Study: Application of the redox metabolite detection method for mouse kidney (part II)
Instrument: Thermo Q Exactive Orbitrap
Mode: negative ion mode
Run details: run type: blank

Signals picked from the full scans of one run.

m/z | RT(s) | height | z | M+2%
114.020 | 1152 | 3.6e4 | - | -
323.874 | 1154 | 4.8e4 | - | -
280.207 | 1154 | 3.1e4 | - | -
363.866 | 1154 | 2.9e4 | - | -
178.975 | 1154 | 2.9e4 | - | -
238.913 | 1154 | 2.8e4 | - | -
284.867 | 1154 | 2.6e4 | - | -
187.098 | 1154 | 2.4e4 | - | -
122.033 | 1155 | 4.3e4 | - | -
102.056 | 1155 | 3.7e4 | - | -
377.860 | 1155 | 3.4e4 | - | -
86.025 | 1155 | 3.3e4 | - | -
450.817 | 1157 | 2.7e4 | - | -
396.852 | 1157 | 3.5e4 | - | -
179.056 | 1157 | 3.1e4 | - | -
298.047 | 1157 | 2.7e4 | - | -
169.098 | 1157 | 2.4e4 | - | -
182.010 | 1158 | 4.0e4 | - | -
131.071 | 1158 | 3.3e4 | - | -
416.854 | 1158 | 2.6e4 | - | -
389.852 | 1158 | 2.5e4 | - | -
213.186 | 1160 | 4.0e4 | - | -
442.833 | 1160 | 3.4e4 | - | -
362.855 | 1160 | 3.3e4 | - | -
154.015 | 1160 | 2.8e4 | - | -
93.019 | 1160 | 2.7e4 | - | -
293.891 | 1160 | 2.6e4 | - | -
141.056 | 1161 | 3.5e4 | - | -
235.954 | 1161 | 3.4e4 | - | -
446.825 | 1161 | 3.3e4 | - | -
172.143 | 1161 | 3.2e4 | - | -
221.182 | 1161 | 3.2e4 | - | -
157.051 | 1161 | 2.7e4 | - | -
99.926 | 1161 | 2.4e4 | - | -
449.833 | 1163 | 4.1e4 | - | -
160.949 | 1163 | 3.7e4 | - | -
516.800 | 1163 | 3.2e4 | - | -
247.912 | 1163 | 2.8e4 | - | -
400.841 | 1163 | 2.6e4 | - | -
114.020 | 1164 | 4.3e4 | - | -
161.009 | 1164 | 3.9e4 | - | -
379.860 | 1164 | 3.9e4 | - | -
341.869 | 1164 | 3.9e4 | - | -
103.040 | 1164 | 3.8e4 | - | -
185.118 | 1164 | 3.7e4 | - | -
155.071 | 1164 | 3.7e4 | - | -
72.970 | 1164 | 3.4e4 | - | -
415.846 | 1164 | 2.6e4 | - | -
300.904 | 1166 | 2.9e4 | - | -
99.045 | 1166 | 5.2e4 | - | -
145.123 | 1166 | 4.8e4 | - | -
208.954 | 1166 | 3.4e4 | - | -
290.888 | 1166 | 2.7e4 | - | -
248.928 | 1166 | 2.6e4 | - | -
302.896 | 1167 | 4.0e4 | - | -
410.825 | 1167 | 3.4e4 | - | -
152.035 | 1167 | 3.0e4 | - | -
485.823 | 1167 | 2.6e4 | - | -
253.145 | 1167 | 2.5e4 | - | -
213.143 | 1167 | 2.4e4 | - | -
566.808 | 1167 | 2.4e4 | - | -
469.826 | 1169 | 4.4e4 | - | -
150.002 | 1169 | 3.8e4 | - | -
137.024 | 1169 | 3.6e4 | - | -
196.910 | 1169 | 3.3e4 | - | -
494.828 | 1169 | 3.0e4 | - | -
238.913 | 1169 | 2.5e4 | - | -
325.185 | 1170 | 5.3e4 | - | -
335.883 | 1170 | 5.3e4 | - | -
429.838 | 1170 | 4.0e4 | - | -
312.902 | 1170 | 3.7e4 | - | -
348.883 | 1170 | 3.3e4 | - | -
398.860 | 1170 | 3.1e4 | - | -
276.932 | 1170 | 3.1e4 | - | -
159.066 | 1170 | 2.9e4 | - | -
178.975 | 1170 | 2.8e4 | - | -
199.098 | 1170 | 2.6e4 | - | -
340.898 | 1170 | 2.6e4 | - | -
336.900 | 1170 | 2.5e4 | - | -
408.858 | 1172 | 5.4e4 | - | -
246.942 | 1172 | 3.6e4 | - | -
117.056 | 1172 | 3.4e4 | - | -
238.889 | 1172 | 3.1e4 | - | -
86.025 | 1172 | 3.1e4 | - | -
100.040 | 1172 | 2.9e4 | - | -
384.844 | 1172 | 2.9e4 | - | -
559.786 | 1172 | 2.6e4 | - | -
493.811 | 1172 | 2.6e4 | - | -
227.071 | 1172 | 2.6e4 | - | -
282.911 | 1172 | 2.6e4 | - | -
596.764 | 1172 | 2.5e4 | - | -
319.884 | 1172 | 2.4e4 | - | -
406.882 | 1173 | 4.1e4 | - | -
461.843 | 1173 | 3.1e4 | - | -
606.779 | 1173 | 3.1e4 | - | -
105.056 | 1173 | 2.8e4 | - | -
426.856 | 1175 | 5.3e4 | - | -
220.147 | 1175 | 3.6e4 | - | -
260.929 | 1175 | 3.4e4 | - | -
157.051 | 1175 | 3.1e4 | - | -
536.799 | 1175 | 2.7e4 | - | -
395.856 | 1175 | 2.6e4 | - | -
345.878 | 1175 | 2.5e4 | - | -
293.891 | 1176 | 4.3e4 | - | -
255.901 | 1176 | 4.2e4 | - | -
96.988 | 1176 | 3.8e4 | - | -
247.912 | 1176 | 3.0e4 | - | -
363.867 | 1176 | 2.6e4 | - | -
123.045 | 1176 | 2.6e4 | - | -
490.874 | 1176 | 2.5e4 | - | -
121.041 | 1178 | 4.9e4 | - | -
213.143 | 1178 | 3.0e4 | - | -
384.876 | 1178 | 2.6e4 | - | -
292.192 | 1178 | 2.4e4 | - | -
303.903 | 1179 | 4.9e4 | - | -
352.869 | 1179 | 4.3e4 | - | -
366.889 | 1179 | 4.0e4 | - | -
238.913 | 1179 | 3.4e4 | - | -
156.921 | 1179 | 3.4e4 | - | -
280.207 | 1179 | 3.3e4 | - | -
405.850 | 1179 | 3.2e4 | - | -
372.860 | 1179 | 3.2e4 | - | -
465.828 | 1179 | 3.2e4 | - | -
174.955 | 1179 | 3.1e4 | - | -
284.867 | 1179 | 3.0e4 | - | -
103.999 | 1179 | 2.9e4 | - | -
118.933 | 1179 | 2.8e4 | - | -
568.785 | 1179 | 2.8e4 | - | -
294.924 | 1179 | 2.6e4 | - | -
628.774 | 1179 | 2.6e4 | - | -
478.858 | 1179 | 2.6e4 | - | -
417.856 | 1181 | 4.7e4 | - | -
371.871 | 1181 | 4.5e4 | - | -
395.856 | 1181 | 3.6e4 | - | -
223.134 | 1181 | 3.5e4 | - | -
234.158 | 1181 | 3.2e4 | - | -
235.905 | 1181 | 3.1e4 | - | -
406.869 | 1181 | 2.8e4 | - | -
468.832 | 1181 | 2.6e4 | - | -
234.932 | 1181 | 2.6e4 | - | -
116.035 | 1181 | 2.6e4 | - | -
314.899 | 1181 | 2.5e4 | - | -
239.129 | 1181 | 2.4e4 | - | -
286.922 | 1182 | 5.0e4 | - | -
456.835 | 1182 | 4.9e4 | - | -
343.871 | 1182 | 4.8e4 | - | -
361.865 | 1182 | 4.5e4 | - | -
488.829 | 1182 | 3.6e4 | - | -
319.884 | 1182 | 3.1e4 | - | -
474.833 | 1182 | 3.0e4 | - | -
527.813 | 1182 | 2.8e4 | - | -
461.841 | 1182 | 2.7e4 | - | -
532.819 | 1182 | 2.5e4 | - | -
323.874 | 1184 | 5.0e4 | - | -
418.867 | 1184 | 4.7e4 | - | -
258.909 | 1184 | 4.6e4 | - | -
322.893 | 1184 | 4.6e4 | - | -
548.796 | 1184 | 4.0e4 | - | -
401.872 | 1184 | 3.9e4 | - | -
238.913 | 1184 | 3.8e4 | - | -
189.943 | 1184 | 3.8e4 | - | -
391.868 | 1184 | 3.7e4 | - | -
169.087 | 1184 | 3.7e4 | - | -
341.869 | 1184 | 3.3e4 | - | -
535.799 | 1184 | 3.2e4 | - | -
399.855 | 1184 | 3.2e4 | - | -
272.922 | 1184 | 3.0e4 | - | -
422.858 | 1184 | 2.8e4 | - | -
438.838 | 1184 | 2.5e4 | - | -
396.852 | 1185 | 5.0e4 | 2 | -
308.883 | 1185 | 4.4e4 | - | -
588.789 | 1185 | 4.4e4 | - | -
88.040 | 1185 | 3.4e4 | - | -
96.009 | 1185 | 3.0e4 | - | -
470.838 | 1185 | 2.7e4 | - | -
252.944 | 1185 | 2.7e4 | - | -
458.829 | 1185 | 2.6e4 | - | -
485.824 | 1185 | 2.6e4 | - | -
353.865 | 1185 | 2.6e4 | - | -
331.894 | 1185 | 2.5e4 | - | -
381.870 | 1185 | 2.5e4 | - | -
556.807 | 1185 | 2.4e4 | - | -
421.850 | 1187 | 5.3e4 | - | -
229.935 | 1187 | 4.6e4 | - | -
111.020 | 1187 | 3.6e4 | - | -
86.025 | 1187 | 3.5e4 | - | -
221.182 | 1187 | 3.4e4 | - | -
238.128 | 1187 | 3.0e4 | - | -
412.886 | 1187 | 2.6e4 | - | -
591.788 | 1187 | 2.5e4 | - | -
362.854 | 1187 | 2.4e4 | - | -
568.785 | 1187 | 2.4e4 | - | -
377.861 | 1188 | 3.9e4 | - | -
187.098 | 1188 | 3.5e4 | - | -
250.921 | 1188 | 3.5e4 | - | -
449.833 | 1188 | 3.5e4 | - | -
141.056 | 1188 | 3.3e4 | - | -
322.893 | 1188 | 3.1e4 | - | -
608.777 | 1188 | 2.5e4 | - | -
441.847 | 1190 | 5.6e4 | - | -
343.871 | 1190 | 3.7e4 | - | -
450.818 | 1190 | 3.3e4 | - | -
240.950 | 1190 | 3.0e4 | - | -
438.865 | 1190 | 2.9e4 | - | -
379.859 | 1190 | 2.9e4 | - | -
157.051 | 1190 | 2.8e4 | - | -
472.853 | 1190 | 2.5e4 | - | -
300.894 | 1190 | 2.4e4 | - | -
116.080 | 1191 | 3.7e4 | - | -
594.794 | 1191 | 3.6e4 | - | -
194.082 | 1191 | 3.5e4 | - | -
150.002 | 1191 | 3.5e4 | - | -
450.842 | 1191 | 3.5e4 | - | -
425.843 | 1191 | 3.4e4 | - | -
356.885 | 1191 | 3.2e4 | - | -
185.118 | 1191 | 3.1e4 | - | -
331.893 | 1191 | 3.0e4 | - | -
107.050 | 1191 | 3.0e4 | - | -
211.134 | 1191 | 2.7e4 | - | -
384.876 | 1191 | 2.6e4 | - | -
368.883 | 1191 | 2.4e4 | - | -
424.854 | 1193 | 4.7e4 | - | -
109.041 | 1193 | 3.4e4 | - | -
178.975 | 1193 | 3.0e4 | - | -
442.833 | 1193 | 3.0e4 | - | -
435.847 | 1193 | 3.0e4 | - | -
375.870 | 1193 | 3.0e4 | - | -
96.985 | 1193 | 2.9e4 | - | -
126.092 | 1193 | 2.8e4 | - | -
230.936 | 1193 | 2.6e4 | - | -
114.952 | 1193 | 2.5e4 | - | -
274.880 | 1193 | 2.5e4 | - | -
432.844 | 1193 | 2.4e4 | - | -
338.885 | 1194 | 5.4e4 | - | -
323.874 | 1194 | 4.5e4 | - | -
570.780 | 1194 | 2.6e4 | - | -
465.830 | 1194 | 2.4e4 | - | -
493.810 | 1194 | 2.4e4 | - | -
318.888 | 1196 | 5.3e4 | - | -
405.847 | 1196 | 4.6e4 | - | -
185.082 | 1196 | 4.0e4 | - | -
395.856 | 1196 | 3.8e4 | - | -
159.066 | 1196 | 3.6e4 | - | -
299.888 | 1196 | 3.5e4 | - | -
470.838 | 1196 | 3.0e4 | - | -
272.922 | 1196 | 2.8e4 | - | -
494.828 | 1196 | 2.7e4 | - | -
131.071 | 1196 | 2.6e4 | - | -
524.830 | 1196 | 2.5e4 | - | -
241.145 | 1197 | 4.0e4 | - | -
378.859 | 1197 | 3.6e4 | - | -
359.867 | 1197 | 3.4e4 | - | -
161.009 | 1197 | 3.1e4 | - | -
260.929 | 1197 | 2.9e4 | - | -
476.819 | 1197 | 2.5e4 | - | -
452.837 | 1197 | 2.5e4 | - | -
340.910 | 1199 | 5.1e4 | - | -
184.961 | 1199 | 3.1e4 | - | -
190.944 | 1199 | 3.1e4 | - | -
156.952 | 1199 | 2.6e4 | - | -
130.051 | 1199 | 2.5e4 | - | -
247.912 | 1199 | 2.5e4 | - | -
336.889 | 1200 | 3.1e4 | - | -
154.015 | 1200 | 2.8e4 | - | -
350.861 | 1200 | 2.8e4 | - | -
428.826 | 1200 | 2.8e4 | - | -
213.143 | 1200 | 2.7e4 | - | -
138.988 | 1200 | 2.5e4 | - | -
183.103 | 1202 | 4.4e4 | - | -
213.186 | 1202 | 3.7e4 | - | -
102.056 | 1202 | 3.7e4 | - | -
160.965 | 1202 | 3.3e4 | - | -
156.921 | 1202 | 2.5e4 | - | -
356.875 | 1202 | 2.4e4 | - | -
169.087 | 1203 | 5.3e4 | - | -
111.009 | 1203 | 4.2e4 | - | -
429.838 | 1203 | 3.9e4 | - | -
396.852 | 1203 | 3.7e4 | - | -
152.035 | 1203 | 3.3e4 | - | -
179.056 | 1203 | 3.3e4 | - | -
103.040 | 1203 | 3.1e4 | - | -
274.925 | 1203 | 2.5e4 | - | -
522.805 | 1205 | 3.7e4 | - | -
303.903 | 1205 | 3.6e4 | - | -
338.885 | 1205 | 3.5e4 | - | -
223.076 | 1205 | 3.0e4 | - | -
290.888 | 1205 | 3.0e4 | - | -
464.812 | 1205 | 2.9e4 | - | -
174.955 | 1205 | 2.8e4 | - | -
100.040 | 1205 | 2.8e4 | - | -
105.056 | 1205 | 2.5e4 | - | -
93.018 | 1205 | 2.5e4 | - | -
246.942 | 1205 | 2.4e4 | - | -
141.092 | 1206 | 3.8e4 | - | -
156.952 | 1206 | 3.1e4 | - | -
224.916 | 1206 | 2.4e4 | - | -
194.940 | 1208 | 3.8e4 | - | -
96.985 | 1208 | 3.8e4 | - | -
234.933 | 1208 | 3.0e4 | - | -
133.066 | 1208 | 2.8e4 | - | -
116.035 | 1208 | 2.7e4 | - | -
197.958 | 1208 | 2.6e4 | - | -
197.987 | 1209 | 4.2e4 | - | -
121.041 | 1209 | 3.4e4 | - | -
182.931 | 1209 | 2.7e4 | - | -
392.863 | 1209 | 2.6e4 | - | -
234.158 | 1209 | 2.5e4 | - | -
99.045 | 1211 | 3.3e4 | - | -
235.954 | 1211 | 3.1e4 | - | -
412.849 | 1211 | 2.7e4 | - | -
187.098 | 1211 | 2.7e4 | - | -
168.961 | 1212 | 4.9e4 | - | -
74.025 | 1212 | 3.1e4 | - | -
182.009 | 1212 | 2.9e4 | - | -
199.098 | 1212 | 2.9e4 | - | -
187.061 | 1212 | 2.5e4 | - | -
253.217 | 1212 | 2.5e4 | - | -
338.886 | 1212 | 2.5e4 | - | -
123.045 | 1212 | 2.4e4 | - | -
360.888 | 1214 | 2.8e4 | - | -
280.905 | 1214 | 2.8e4 | - | -
596.766 | 1214 | 2.4e4 | - | -
387.848 | 1215 | 2.8e4 | - | -
223.134 | 1215 | 2.8e4 | - | -
118.933 | 1215 | 2.5e4 | - | -
498.800 | 1215 | 2.4e4 | 1 | -
208.954 | 1217 | 4.1e4 | - | -
127.040 | 1217 | 4.0e4 | - | -
103.999 | 1217 | 3.5e4 | - | -
137.024 | 1217 | 3.1e4 | - | -
154.087 | 1217 | 2.9e4 | - | -
462.826 | 1217 | 2.6e4 | - | -
260.879 | 1217 | 2.5e4 | - | -
248.928 | 1217 | 2.5e4 | - | -
166.023 | 1218 | 4.3e4 | - | -
213.186 | 1218 | 3.9e4 | - | -
122.033 | 1218 | 3.3e4 | - | -
184.961 | 1218 | 2.7e4 | - | -
154.015 | 1218 | 2.7e4 | - | -
255.901 | 1220 | 3.9e4 | - | -
107.050 | 1220 | 3.1e4 | - | -
179.056 | 1220 | 3.0e4 | - | -
389.851 | 1220 | 3.0e4 | - | -
437.826 | 1220 | 2.9e4 | - | -
178.975 | 1220 | 2.9e4 | - | -
356.875 | 1220 | 2.7e4 | - | -
464.814 | 1220 | 2.6e4 | - | -
157.051 | 1221 | 3.2e4 | - | -
182.931 | 1221 | 2.9e4 | - | -
398.841 | 1221 | 2.8e4 | - | -
182.010 | 1223 | 4.1e4 | - | -
548.795 | 1223 | 3.0e4 | - | -
450.817 | 1223 | 2.9e4 | - | -
172.142 | 1223 | 2.8e4 | - | -
96.009 | 1223 | 2.7e4 | - | -
352.869 | 1224 | 3.8e4 | - | -
290.888 | 1224 | 2.7e4 | - | -
156.955 | 1224 | 2.5e4 | - | -
476.818 | 1226 | 3.8e4 | - | -
389.850 | 1226 | 2.7e4 | - | -
320.896 | 1227 | 3.7e4 | - | -
143.916 | 1227 | 3.6e4 | - | -
240.888 | 1227 | 2.8e4 | - | -
360.857 | 1227 | 2.5e4 | - | -
85.013 | 1227 | 2.5e4 | - | -
178.903 | 1229 | 4.8e4 | - | -
396.852 | 1229 | 4.0e4 | - | -
169.124 | 1229 | 3.6e4 | - | -
141.092 | 1229 | 3.3e4 | - | -
516.798 | 1229 | 2.6e4 | - | -
292.192 | 1229 | 2.6e4 | - | -
302.896 | 1229 | 2.6e4 | - | -
256.916 | 1230 | 3.7e4 | - | -
92.025 | 1230 | 3.3e4 | - | -
377.861 | 1230 | 2.9e4 | - | -
187.098 | 1230 | 2.9e4 | - | -
235.904 | 1230 | 2.8e4 | - | -
160.965 | 1230 | 2.5e4 | - | -
359.867 | 1232 | 3.0e4 | - | -
386.849 | 1232 | 2.7e4 | - | -
476.807 | 1232 | 2.5e4 | - | -
182.931 | 1233 | 3.0e4 | - | -
179.056 | 1233 | 2.9e4 | - | -
407.903 | 1233 | 2.6e4 | - | -
154.015 | 1235 | 3.1e4 | - | -
343.871 | 1235 | 2.7e4 | - | -
442.832 | 1236 | 3.4e4 | - | -
292.917 | 1236 | 2.6e4 | - | -
282.904 | 1236 | 2.5e4 | - | -
255.901 | 1236 | 2.5e4 | - | -
124.040 | 1238 | 3.0e4 | - | -
234.158 | 1238 | 2.6e4 | - | -
200.174 | 1239 | 3.7e4 | - | -
213.186 | 1239 | 2.9e4 | - | -
116.080 | 1239 | 2.6e4 | - | -
169.087 | 1241 | 4.8e4 | - | -
332.867 | 1241 | 2.9e4 | - | -
235.905 | 1241 | 2.8e4 | - | -
360.857 | 1241 | 2.8e4 | - | -
343.871 | 1241 | 2.8e4 | - | -
